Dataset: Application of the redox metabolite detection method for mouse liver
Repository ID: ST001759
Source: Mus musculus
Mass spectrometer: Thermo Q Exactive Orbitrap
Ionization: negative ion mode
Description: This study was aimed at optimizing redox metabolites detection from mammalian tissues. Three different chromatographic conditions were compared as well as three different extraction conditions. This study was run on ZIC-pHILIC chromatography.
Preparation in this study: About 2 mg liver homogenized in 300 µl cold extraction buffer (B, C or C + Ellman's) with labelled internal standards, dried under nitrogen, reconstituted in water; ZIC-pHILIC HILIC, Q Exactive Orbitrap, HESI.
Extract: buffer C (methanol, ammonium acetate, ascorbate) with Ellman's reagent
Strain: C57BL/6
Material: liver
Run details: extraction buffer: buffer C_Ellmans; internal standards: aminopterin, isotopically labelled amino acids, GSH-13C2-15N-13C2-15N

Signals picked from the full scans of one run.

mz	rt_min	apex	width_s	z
194.947	10.64	1.2e6	13	-
78.959	10.64	1.0e6	18	-
176.936	10.64	9.0e5	13	-
396.961	10.64	7.1e5	4	1
306.986	10.64	6.7e5	4	-
135.971	10.64	6.1e5	11	-
364.992	10.64	5.7e5	4	-
89.024	10.68	8.6e5	24	-
333.059	10.68	5.4e5	11	1
261.949	10.70	2.4e6	23	1
175.025	10.72	6.9e6	9	1
364.991	10.72	8.4e5	5	1
503.055	10.72	5.8e5	4	1
129.019	10.72	5.2e5	35	-
394.965	10.74	1.5e7	4	1
306.986	10.74	1.0e6	4	1
257.982	10.74	5.6e5	4	1
289.033	10.85	2.7e6	12	1
135.030	10.86	1.9e7	22	1
423.023	10.86	8.4e6	13	1
207.015	10.86	4.8e6	20	1
422.027	10.86	2.2e6	13	-
445.054	10.86	7.2e5	13	1
179.056	10.86	5.9e5	18	1
91.022	10.90	5.9e5	18	-
133.014	10.97	8.4e5	9	-
282.020	10.97	7.3e5	14	2
565.049	10.99	3.6e6	14	1
175.025	11.05	8.2e6	11	1
171.007	11.05	7.8e5	11	-
135.971	11.05	6.8e5	20	-
364.991	11.06	8.3e5	7	1
332.063	11.06	7.3e5	6	1
503.055	11.06	7.1e5	6	1
394.966	11.15	2.3e7	11	1
362.051	11.15	4.9e6	13	1
306.986	11.15	1.9e6	11	1
257.982	11.15	8.8e5	4	-
89.025	11.15	6.6e5	13	-
790.943	11.15	5.3e5	13	1
742.072	11.23	5.0e5	15	1
259.023	11.26	4.2e6	13	1
94.981	11.26	2.2e6	48	-
135.971	11.26	6.5e5	20	-
143.108	11.37	7.9e5	9	-
91.022	11.37	5.9e5	26	-
364.991	11.39	7.3e5	27	1
332.063	11.39	6.8e5	22	1
133.014	11.41	6.7e5	15	-
394.966	11.56	1.7e7	8	1
306.986	11.56	1.2e6	7	1
257.982	11.56	5.7e5	7	1
254.982	11.69	6.8e5	18	1
89.024	11.74	6.6e5	11	-
106.996	11.78	5.5e5	37	-
351.057	11.81	1.2e6	12	1
305.069	11.83	2.5e6	13	2
611.147	11.85	5.2e6	13	1
96.960	11.88	1.1e6	15	-
191.020	11.96	1.1e6	20	1
122.991	11.99	1.9e6	9	-
213.982	12.07	7.2e5	28	-
197.994	12.14	1.1e6	15	1
124.994	12.14	6.7e5	24	-
197.987	12.17	2.8e8	24	1
153.997	12.17	3.6e7	24	1
152.989	12.17	7.5e6	24	1
106.996	12.17	5.5e6	24	1
108.004	12.17	2.4e6	17	-
94.981	12.17	2.0e6	11	-
151.994	12.17	1.9e6	24	1
110.991	12.17	1.4e6	24	1
198.986	12.17	1.3e6	24	-
107.991	12.17	1.0e6	15	-
458.903	12.17	9.7e5	34	1
219.969	12.17	9.3e5	26	1
143.108	12.17	9.1e5	52	-
418.963	12.17	7.8e5	17	1
91.022	12.17	5.9e5	50	-
394.966	12.21	5.0e6	5	1
123.999	12.21	3.8e6	24	1
197.979	12.21	1.6e6	26	-
89.024	12.21	7.2e5	30	-
197.998	12.28	1.2e6	15	-
394.966	12.46	5.7e6	6	1
89.025	12.72	5.7e5	11	-
89.024	13.09	5.4e5	9	-
394.966	13.38	2.7e7	4	1
197.987	13.38	7.0e6	9	1
175.025	13.38	5.3e6	35	1
153.997	13.38	2.9e6	9	1
306.985	13.38	2.2e6	4	1
257.982	13.38	1.0e6	4	1
364.991	13.38	5.2e5	4	1
89.024	13.49	5.7e5	9	-
394.966	13.52	1.1e7	6	1
306.986	13.52	8.7e5	4	1
89.024	14.02	5.3e5	29	-
394.966	14.10	7.2e6	3	1
306.986	14.10	5.2e5	3	1
145.098	14.15	8.2e5	26	1
91.022	14.17	5.6e5	33	-
394.965	14.25	4.1e6	5	1
89.024	14.27	5.5e5	17	-
91.022	14.30	5.4e5	14	1
394.965	14.34	2.7e6	3	1
89.024	14.50	5.2e5	9	-
91.022	14.60	5.4e5	14	-
394.965	14.65	2.4e6	5	1
91.022	14.85	5.2e5	9	-
394.966	14.90	5.2e6	3	1
91.022	15.05	5.0e5	6	-
394.966	15.08	9.2e6	3	1
306.985	15.08	6.9e5	3	1
89.024	15.13	5.1e5	8	-
394.966	15.25	2.5e6	5	1
175.025	15.25	1.5e6	6	-
91.022	15.36	5.1e5	8	-
394.966	15.38	3.9e6	5	1
91.022	15.46	5.0e5	8	-
394.965	15.50	1.7e6	3	1
91.022	15.61	5.2e5	6	-
91.022	15.81	5.3e5	11	-
394.966	15.88	2.3e6	3	1
394.966	16.01	1.6e6	5	-
91.022	16.01	5.1e5	14	-
94.981	16.08	1.6e6	51	-
394.965	16.41	2.7e6	3	1
175.025	16.54	9.5e5	14	1
94.981	16.89	1.5e6	57	-
394.965	16.91	2.7e6	20	1
91.022	16.99	5.2e5	6	-
91.022	17.12	5.0e5	8	-
394.965	17.54	8.2e6	3	1
175.025	17.54	1.7e6	6	1
197.987	17.54	8.9e5	6	1
153.997	17.54	6.6e5	6	-
306.985	17.54	5.6e5	3	1
394.965	17.67	2.3e6	3	1
91.022	17.69	5.0e5	14	-
94.981	17.87	1.4e6	140	-
394.965	17.94	1.7e6	5	1
394.965	18.30	2.2e6	3	1
394.965	18.59	2.5e6	3	1
394.966	18.69	2.9e6	3	1
122.968	19.45	8.3e5	14	-
394.966	19.55	3.1e6	3	1
175.025	19.55	1.2e6	6	-
197.987	19.55	7.9e5	6	-
347.886	19.60	6.2e5	37	-
367.882	19.62	5.8e5	35	-
400.868	19.66	1.6e6	39	-
162.960	19.66	1.5e6	38	-
334.896	19.66	1.1e6	42	1
394.965	19.66	7.3e5	3	1
612.799	19.66	5.8e5	35	-
100.986	19.68	2.5e6	41	1
228.932	19.68	1.8e6	41	-
122.968	19.68	1.2e6	27	-
140.978	19.68	1.1e6	35	-
188.939	19.68	1.1e6	38	-
206.950	19.68	7.2e5	39	-
184.968	19.68	5.2e5	33	-
440.861	19.71	5.4e5	42	-
294.904	19.76	7.2e5	42	-
394.966	19.98	3.5e6	3	1
204.913	20.06	5.9e5	15	-
72.970	20.11	5.4e5	9	-
72.970	20.36	1.1e6	15	-
116.960	20.51	4.9e6	42	1
160.950	20.51	1.3e6	42	-
72.970	20.51	1.3e6	26	-
236.861	20.53	1.7e6	36	1
292.828	20.59	5.0e5	36	1
394.965	20.69	1.8e6	9	1
